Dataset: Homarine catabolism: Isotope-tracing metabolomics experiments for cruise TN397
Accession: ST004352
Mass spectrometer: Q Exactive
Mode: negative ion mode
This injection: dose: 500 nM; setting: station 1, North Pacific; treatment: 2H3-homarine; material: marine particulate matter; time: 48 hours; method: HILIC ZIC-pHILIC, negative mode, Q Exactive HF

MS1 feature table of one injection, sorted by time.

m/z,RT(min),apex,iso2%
329.1759,1.42,6.3e4,-
285.2070,1.42,5.1e4,-
155.1069,1.42,4.7e4,-
114.9352,1.44,1.3e5,-
61.0368,1.44,7.5e4,-
95.9749,1.44,6.5e4,-
96.0192,1.44,5.9e4,-
288.9978,1.45,1.1e5,-
173.0048,1.45,6.8e4,-
347.1866,1.45,4.2e4,-
199.0430,1.47,1.9e5,-
177.0914,1.47,1.3e5,-
61.0038,1.47,7.7e4,-
199.1335,1.47,6.9e4,-
83.0433,1.47,6.5e4,-
221.0818,1.47,6.4e4,-
178.0615,1.47,5.3e4,-
199.0975,1.47,5.2e4,-
147.0556,1.47,4.5e4,-
225.0072,1.48,4.4e5,-
271.0861,1.48,5.2e4,-
319.1398,1.50,2.9e5,-
208.9895,1.50,1.4e5,-
159.1019,1.50,1.4e5,-
193.0500,1.50,4.3e4,-
99.0440,1.50,4.2e4,-
193.0726,1.51,5.2e4,-
375.1659,1.53,1.3e5,-
183.1020,1.53,1.2e5,-
179.0344,1.53,1.0e5,-
173.0224,1.53,9.3e4,-
134.0461,1.53,5.7e4,-
311.1865,1.53,5.5e4,-
115.0057,1.53,5.4e4,-
182.0463,1.53,3.9e4,-
163.0756,1.54,9.3e4,-
108.0445,1.54,6.1e4,-
185.1177,1.56,8.8e4,-
291.1605,1.56,7.7e4,-
193.0136,1.56,6.7e4,-
216.9654,1.58,1.2e5,-
141.0911,1.58,7.3e4,-
329.2336,1.58,4.6e4,-
214.9684,1.59,3.3e5,-
165.0186,1.59,1.4e5,-
91.0389,1.59,4.6e4,-
103.0290,1.59,4.4e4,-
129.0911,1.61,5.2e5,-
159.0067,1.61,2.3e5,-
242.1762,1.61,1.7e5,-
61.9981,1.61,1.2e5,-
151.0391,1.61,9.9e4,-
163.1120,1.61,5.3e4,-
98.0236,1.62,5.0e5,-
93.0083,1.62,4.6e5,-
94.0035,1.62,4.5e5,-
138.0663,1.62,4.2e5,-
69.0082,1.62,4.2e5,-
108.0556,1.62,4.1e5,-
111.0189,1.62,4.0e5,-
113.0345,1.62,2.9e5,-
125.0346,1.62,2.9e5,-
84.0191,1.62,2.6e5,-
98.0348,1.62,2.4e5,-
112.0505,1.62,2.3e5,-
158.0464,1.62,2.2e5,-
140.0455,1.62,2.1e5,-
94.0399,1.62,2.0e5,-
138.0299,1.62,1.9e5,-
174.0777,1.62,1.9e5,-
117.0195,1.62,1.8e5,-
96.0080,1.62,1.8e5,-
152.0457,1.62,1.8e5,-
184.0622,1.62,1.8e5,-
197.0815,1.62,1.8e5,-
151.0616,1.62,1.7e5,-
93.0195,1.62,1.6e5,-
150.0299,1.62,1.5e5,-
179.0567,1.62,1.4e5,-
101.0345,1.62,1.3e5,-
147.0303,1.62,1.2e5,-
164.0822,1.62,1.2e5,-
146.0544,1.62,1.2e5,-
154.0613,1.62,1.1e5,-
126.0299,1.62,1.1e5,-
187.0732,1.62,9.3e4,-
151.0504,1.62,9.1e4,-
199.0733,1.62,9.1e4,-
159.0303,1.62,8.2e4,-
85.0031,1.62,8.1e4,-
110.0712,1.62,7.5e4,-
176.0823,1.62,7.4e4,-
128.0343,1.62,7.1e4,-
329.1242,1.62,7.0e4,-
132.0386,1.62,6.6e4,-
132.0193,1.62,6.2e4,-
112.0141,1.62,5.7e4,-
126.0662,1.62,5.6e4,-
158.9110,1.65,4.6e5,-
160.9106,1.65,3.4e5,-
214.0809,1.65,9.1e4,-
185.0271,1.65,7.8e4,-
171.1019,1.67,2.8e5,-
134.0714,1.67,2.8e5,-
145.0861,1.67,1.6e5,-
84.0272,1.67,1.5e5,-
61.0037,1.67,1.1e5,-
188.0572,1.67,1.0e5,-
119.0353,1.67,9.1e4,-
190.9569,1.67,7.1e4,-
99.0439,1.67,5.5e4,-
122.0543,1.67,5.2e4,-
187.0977,1.67,4.2e4,-
189.0889,1.68,4.6e4,-
165.0405,1.68,4.3e4,-
300.1819,1.70,1.8e5,-
112.9845,1.70,1.4e5,-
238.1276,1.70,7.3e4,-
179.0343,1.71,2.1e5,-
89.0416,1.71,1.1e5,-
157.0113,1.71,5.2e4,-
227.0923,1.73,1.0e5,-
139.9371,1.73,5.5e4,-
115.0057,1.73,5.1e4,-
215.0929,1.73,5.0e4,-
196.0102,1.74,7.2e4,-
155.0705,1.74,5.3e4,-
153.0912,1.74,4.8e4,-
169.0864,1.74,3.9e4,-
255.0875,1.76,3.7e5,-
61.0359,1.76,1.1e5,-
187.1335,1.76,6.7e4,-
111.0381,1.76,4.0e4,-
224.9846,1.77,2.0e5,-
119.0492,1.77,7.1e4,-
147.0838,1.77,6.5e4,-
199.0066,1.79,1.2e5,-
223.0973,1.79,5.3e4,-
375.1301,1.79,4.9e4,-
137.0234,1.80,2.9e5,-
129.0547,1.82,2.4e5,-
180.0330,1.82,1.3e5,-
122.0542,1.82,6.0e4,-
147.0555,1.82,5.4e4,-
116.0243,1.83,2.7e5,-
160.0835,1.83,7.9e4,-
230.1046,1.83,6.5e4,-
187.0976,1.83,5.7e4,-
139.0615,1.83,4.7e4,-
148.0701,1.83,4.5e4,-
199.1044,1.83,4.3e4,-
122.0349,1.85,4.7e5,-
163.0392,1.85,2.5e5,-
213.0890,1.85,1.1e5,-
146.0463,1.85,9.5e4,-
116.0342,1.85,5.4e4,-
93.0197,1.85,5.3e4,-
132.0386,1.85,4.2e4,-
242.1044,1.85,4.1e4,-
305.1242,1.86,2.1e5,-
134.0587,1.86,9.4e4,-
165.0185,1.86,7.2e4,-
196.0624,1.86,7.2e4,-
175.0394,1.86,5.1e4,-
110.0712,1.86,4.8e4,-
191.0568,1.86,4.5e4,-
176.0936,1.86,4.1e4,-
171.0114,1.88,4.7e5,-
98.9546,1.88,4.3e5,-
138.0186,1.88,1.8e5,-
159.1019,1.88,5.0e4,-
93.0334,1.89,3.7e5,-
183.0668,1.89,9.1e4,-
111.0440,1.89,5.6e4,-
170.0465,1.89,5.0e4,-
149.0541,1.89,4.7e4,-
61.0174,1.91,5.3e5,-
248.7661,1.91,9.0e4,-
241.0719,1.91,8.5e4,-
169.0505,1.91,8.4e4,-
167.0194,1.91,8.3e4,-
213.0432,1.91,7.1e4,-
105.9824,1.91,5.7e4,-
219.0521,1.91,4.8e4,-
131.0703,1.92,4.1e5,-
211.9118,1.92,4.8e4,-
61.9695,1.92,4.7e4,-
100.0029,1.94,6.9e4,-
68.0242,1.94,6.1e4,-
249.1781,1.94,5.3e4,-
193.0726,1.95,6.0e4,-
221.1544,1.95,5.8e4,-
125.0597,1.95,4.0e4,-
157.0861,1.97,1.4e5,-
239.1128,1.97,4.0e4,-
245.1031,1.98,3.2e5,-
141.0184,1.98,8.4e4,-
61.0055,1.98,6.7e4,-
61.0010,2.00,4.8e5,-
173.1176,2.00,1.1e5,-
208.1099,2.00,8.3e4,-
95.9749,2.00,7.0e4,-
131.0433,2.00,6.6e4,-
243.0997,2.00,6.1e4,-
172.0701,2.00,5.9e4,-
154.0612,2.00,5.3e4,-
109.9409,2.00,5.0e4,-
127.0390,2.00,4.9e4,-
169.0863,2.00,4.8e4,-
215.1178,2.02,1.1e5,-
235.1212,2.02,1.0e5,-
61.0367,2.02,7.5e4,-
167.0342,2.02,7.5e4,-
113.0597,2.02,6.5e4,-
291.1089,2.02,6.2e4,-
114.0549,2.03,5.8e4,-
248.9009,2.03,4.4e4,-
115.0389,2.06,1.7e5,-
157.0113,2.06,5.8e4,-
199.0609,2.08,2.0e5,-
61.0271,2.08,1.1e5,-
164.8991,2.08,9.0e4,-
61.0098,2.08,7.5e4,-
97.0032,2.08,5.8e4,-
175.0017,2.09,1.0e5,-
149.0234,2.09,4.6e4,-
162.9020,2.11,1.4e5,-
185.0825,2.11,1.3e5,-
91.0389,2.12,6.4e4,-
193.1077,2.14,3.0e5,-
105.0546,2.14,1.1e5,-
180.0153,2.14,8.3e4,-
132.0478,2.14,7.5e4,-
261.1346,2.14,5.6e4,-
107.0603,2.14,5.4e4,-
227.0565,2.14,4.4e4,-
114.9352,2.15,9.4e4,-
147.0303,2.15,7.2e4,-
131.0434,2.15,5.2e4,-
162.0777,2.18,2.2e5,-
73.0157,2.18,1.8e5,-
154.0865,2.18,1.1e5,-
239.1055,2.18,9.7e4,-
203.0931,2.18,9.1e4,-
121.0590,2.18,7.7e4,-
243.0997,2.18,7.2e4,-
191.0568,2.18,4.7e4,-
173.0825,2.20,2.6e5,-
123.0665,2.20,2.1e5,-
117.0194,2.20,1.2e5,-
68.0242,2.20,7.7e4,-
137.0540,2.20,6.0e4,-
124.0144,2.20,4.8e4,-
61.0009,2.21,5.5e5,-
156.9956,2.21,1.1e5,-
124.0587,2.21,4.9e4,-
93.0002,2.23,5.4e5,-
74.9895,2.23,4.7e5,-
92.0205,2.23,3.7e5,-
173.0450,2.23,2.5e5,-
93.0178,2.23,2.4e5,-
283.1187,2.23,1.1e5,-
80.0242,2.23,1.0e5,-
293.1762,2.23,7.8e4,-
249.1777,2.23,6.7e4,-
211.9117,2.23,6.5e4,-
228.0697,2.23,6.3e4,-
106.0968,2.23,5.4e4,-
311.1688,2.23,4.8e4,-
208.6120,2.23,4.6e4,-
134.0544,2.23,4.0e4,-
150.0010,2.24,2.7e5,-
104.0243,2.24,1.8e5,-
152.9854,2.24,1.3e5,-
91.9559,2.24,1.1e5,-
105.9824,2.24,8.1e4,-
189.0173,2.24,7.7e4,-
248.7661,2.24,6.9e4,-
158.0814,2.24,6.0e4,-
115.0026,2.24,5.3e4,-
180.0773,2.24,5.2e4,-
159.1018,2.26,1.8e5,-
83.0432,2.26,6.7e4,-
139.9371,2.26,5.9e4,-
157.0113,2.26,5.6e4,-
143.0816,2.26,4.3e4,-
150.0664,2.27,4.5e5,-
117.0546,2.27,3.7e5,-
138.0663,2.27,3.5e5,-
187.0608,2.27,3.1e5,-
111.0077,2.27,2.7e5,-
198.0780,2.27,2.1e5,-
208.1101,2.27,1.9e5,-
148.0619,2.27,1.6e5,-
133.0590,2.27,1.4e5,-
101.0232,2.27,1.4e5,-
99.0440,2.27,1.4e5,-
165.0774,2.27,1.2e5,-
245.0670,2.27,1.2e5,-
191.0932,2.27,1.2e5,-
143.0704,2.27,1.1e5,-
213.0887,2.27,1.1e5,-
188.0933,2.27,1.1e5,-
117.0447,2.27,1.1e5,-
228.0887,2.27,1.0e5,-
122.0713,2.27,9.3e4,-
166.0615,2.27,9.0e4,-
314.0846,2.27,8.7e4,-
124.9903,2.27,8.5e4,-
231.0872,2.27,8.5e4,-
110.0236,2.27,8.3e4,-
199.0733,2.27,8.0e4,-
97.0283,2.27,7.9e4,-
230.1044,2.27,7.9e4,-
176.0571,2.27,7.8e4,-
111.0441,2.27,7.4e4,-
152.0821,2.27,6.6e4,-
119.0478,2.27,6.4e4,-
275.1138,2.27,5.8e4,-
187.0977,2.27,5.6e4,-
135.0384,2.27,5.5e4,-
139.0615,2.27,5.5e4,-
229.0843,2.27,5.0e4,-
129.0547,2.29,4.4e5,-
99.0076,2.29,3.1e5,-
121.0753,2.29,2.6e5,-
202.0729,2.29,1.6e5,-
201.0769,2.29,1.4e5,-
143.0342,2.29,1.3e5,-
113.0233,2.29,1.2e5,-
216.0887,2.29,1.2e5,-
191.0564,2.29,8.4e4,-
129.0296,2.29,7.3e4,-
126.0297,2.29,6.9e4,-
115.0138,2.29,6.1e4,-
217.0719,2.29,6.0e4,-
289.0930,2.30,4.4e5,-
145.0861,2.30,8.4e4,-
61.0044,2.32,9.6e4,-
90.9702,2.32,7.5e4,-
141.0184,2.32,5.1e4,-
215.0094,2.32,4.6e4,-
75.0075,2.35,5.2e5,-
61.9981,2.35,1.4e5,-
61.0359,2.35,1.3e5,-
135.0666,2.36,5.4e5,-
96.9589,2.36,5.4e5,-
108.0192,2.36,5.0e5,-
84.0191,2.36,3.2e5,-
149.0459,2.36,3.2e5,-
161.0461,2.36,2.8e5,-
94.0035,2.36,2.5e5,-
160.0620,2.36,2.5e5,-
113.0345,2.36,2.4e5,-
119.0240,2.36,2.3e5,-
137.0347,2.36,2.2e5,-
179.0568,2.36,2.1e5,-
225.0891,2.36,2.1e5,-
112.0394,2.36,1.9e5,-
200.0937,2.36,1.8e5,-
110.0429,2.36,1.8e5,-
152.0456,2.36,1.7e5,-
112.0505,2.36,1.7e5,-
117.0198,2.36,1.5e5,-
164.0457,2.36,1.5e5,-
204.0885,2.36,1.5e5,-
139.0503,2.36,1.4e5,-
137.0458,2.36,1.3e5,-
178.0615,2.36,1.3e5,-
110.0712,2.36,1.2e5,-
99.0552,2.36,1.1e5,-
154.0613,2.36,1.1e5,-
93.0446,2.36,1.1e5,-
115.0502,2.36,1.0e5,-
119.0353,2.36,1.0e5,-
201.0889,2.36,9.9e4,-
112.0141,2.36,9.2e4,-
137.0710,2.36,8.8e4,-
150.0299,2.36,8.1e4,-
100.0029,2.36,7.8e4,-
159.0303,2.36,7.8e4,-
108.0444,2.36,6.7e4,-
149.0541,2.36,4.8e4,-
114.0549,2.36,4.4e4,-
200.0572,2.36,4.4e4,-
155.0453,2.36,4.2e4,-
93.0276,2.38,7.7e4,-
61.0012,2.40,3.7e5,-
61.0430,2.40,5.4e4,-
189.0888,2.40,4.2e4,-
169.0975,2.44,2.0e5,-
122.0237,2.46,1.2e5,-
74.9926,2.46,7.0e4,-
111.0077,2.46,5.7e4,-
154.9977,2.47,8.4e4,-
213.0885,2.47,6.9e4,-
151.0504,2.47,5.8e4,-
79.9562,2.50,5.5e4,-
134.0713,2.53,2.1e5,-
94.0035,2.53,6.7e4,-
